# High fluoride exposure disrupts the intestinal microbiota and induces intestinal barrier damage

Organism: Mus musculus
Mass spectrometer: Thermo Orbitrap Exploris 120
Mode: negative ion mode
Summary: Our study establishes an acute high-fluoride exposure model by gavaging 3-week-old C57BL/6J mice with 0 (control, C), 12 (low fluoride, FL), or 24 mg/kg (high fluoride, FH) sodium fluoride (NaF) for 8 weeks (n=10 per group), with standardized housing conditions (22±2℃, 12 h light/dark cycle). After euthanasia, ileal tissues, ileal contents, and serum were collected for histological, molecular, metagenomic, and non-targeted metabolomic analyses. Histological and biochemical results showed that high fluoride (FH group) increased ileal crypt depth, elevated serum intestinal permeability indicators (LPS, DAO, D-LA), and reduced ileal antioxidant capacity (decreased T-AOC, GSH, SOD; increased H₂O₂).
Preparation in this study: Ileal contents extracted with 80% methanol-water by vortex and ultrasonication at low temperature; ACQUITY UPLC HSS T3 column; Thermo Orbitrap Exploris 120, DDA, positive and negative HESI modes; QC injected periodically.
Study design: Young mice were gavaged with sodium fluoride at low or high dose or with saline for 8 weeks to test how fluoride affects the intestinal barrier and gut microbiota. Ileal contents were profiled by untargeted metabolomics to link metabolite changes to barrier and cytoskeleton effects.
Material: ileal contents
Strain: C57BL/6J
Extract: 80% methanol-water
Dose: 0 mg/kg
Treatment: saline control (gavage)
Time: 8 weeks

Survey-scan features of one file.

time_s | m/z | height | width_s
66 | 88.040 | 8.5e5 | 3
66 | 785.270 | 4.8e5 | 2
66 | 616.142 | 7.5e5 | 2
66 | 554.151 | 6.4e5 | 2
66 | 479.152 | 6.2e5 | 2
66 | 369.104 | 4.4e5 | 2
66 | 382.136 | 3.2e6 | 2
66 | 425.178 | 1.1e6 | 2
66 | 770.260 | 1.0e6 | 2
66 | 180.015 | 7.4e5 | 3
66 | 357.096 | 4.9e5 | 2
66 | 349.045 | 3.5e6 | 3
66 | 755.249 | 1.4e6 | 2
66 | 399.115 | 8.9e5 | 3
66 | 103.040 | 6.0e5 | 3
66 | 432.101 | 5.0e5 | 2
67 | 539.140 | 9.0e5 | 2
67 | 288.119 | 7.2e5 | 3
67 | 601.130 | 4.8e5 | 2
67 | 346.125 | 1.2e6 | 3
67 | 379.106 | 1.0e6 | 4
67 | 306.058 | 8.3e5 | 5
67 | 190.072 | 7.2e5 | 3
67 | 230.067 | 4.8e5 | 6
67 | 457.150 | 4.5e5 | 2
67 | 274.039 | 1.7e6 | 4
67 | 482.097 | 9.1e5 | 3
67 | 567.186 | 8.8e5 | 2
67 | 314.073 | 6.8e5 | 2
67 | 319.066 | 6.7e5 | 3
67 | 455.140 | 6.1e5 | 3
67 | 284.025 | 5.3e5 | 5
67 | 345.140 | 5.1e5 | 3
68 | 279.038 | 2.2e6 | 4
68 | 292.140 | 6.5e5 | 4
68 | 167.021 | 6.2e5 | 5
68 | 485.150 | 6.1e5 | 2
68 | 200.056 | 5.6e5 | 6
68 | 465.210 | 4.4e5 | 3
68 | 491.193 | 1.3e6 | 3
68 | 205.071 | 9.3e5 | 3
68 | 275.023 | 9.2e5 | 4
68 | 576.282 | 4.9e5 | 2
68 | 360.098 | 4.8e5 | 5
68 | 130.087 | 2.6e6 | 4
68 | 215.032 | 1.1e6 | 4
68 | 265.988 | 9.1e5 | 4
68 | 316.151 | 6.0e5 | 3
68 | 235.072 | 3.2e6 | 3
68 | 519.158 | 6.6e5 | 3
69 | 361.106 | 2.2e6 | 4
69 | 439.112 | 2.0e6 | 2
69 | 114.933 | 1.2e6 | 12
69 | 412.060 | 1.2e6 | 5
69 | 406.104 | 1.0e6 | 5
69 | 501.102 | 1.0e6 | 3
69 | 231.098 | 8.5e5 | 5
69 | 212.989 | 5.1e5 | 6
69 | 96.962 | 4.7e5 | 1
69 | 449.140 | 3.0e6 | 3
69 | 237.091 | 2.3e6 | 4
69 | 201.124 | 1.5e6 | 3
69 | 517.079 | 1.1e6 | 3
69 | 466.131 | 7.3e5 | 3
69 | 325.107 | 5.9e5 | 4
69 | 213.026 | 4.7e5 | 3
69 | 279.995 | 2.3e6 | 7
69 | 330.068 | 1.5e6 | 3
69 | 313.078 | 1.4e6 | 3
69 | 281.974 | 7.7e5 | 6
69 | 125.035 | 6.7e5 | 3
69 | 535.153 | 4.7e5 | 2
70 | 381.017 | 9.2e5 | 3
70 | 265.092 | 6.4e5 | 3
70 | 283.068 | 2.0e6 | 3
70 | 481.205 | 6.8e5 | 3
70 | 186.077 | 6.5e5 | 3
70 | 173.045 | 6.7e5 | 5
71 | 260.125 | 7.1e5 | 5
71 | 302.135 | 5.0e5 | 5
71 | 274.140 | 1.2e6 | 4
73 | 375.104 | 5.0e5 | 3
73 | 355.044 | 2.4e6 | 4
73 | 371.022 | 2.2e6 | 4
74 | 238.021 | 1.2e6 | 4
74 | 214.018 | 6.7e5 | 10
74 | 296.099 | 4.5e5 | 4
74 | 332.146 | 4.4e5 | 4
75 | 346.125 | 8.2e5 | 4
76 | 313.053 | 1.1e6 | 6
77 | 196.885 | 9.7e5 | 34
77 | 75.009 | 1.4e6 | 5
79 | 288.120 | 7.6e5 | 5
79 | 340.151 | 6.3e5 | 7
79 | 212.005 | 6.0e5 | 11
80 | 237.088 | 1.7e6 | 5
80 | 295.103 | 7.9e5 | 5
80 | 75.009 | 1.3e6 | 3
83 | 224.059 | 9.3e5 | 8
84 | 296.099 | 1.7e6 | 6
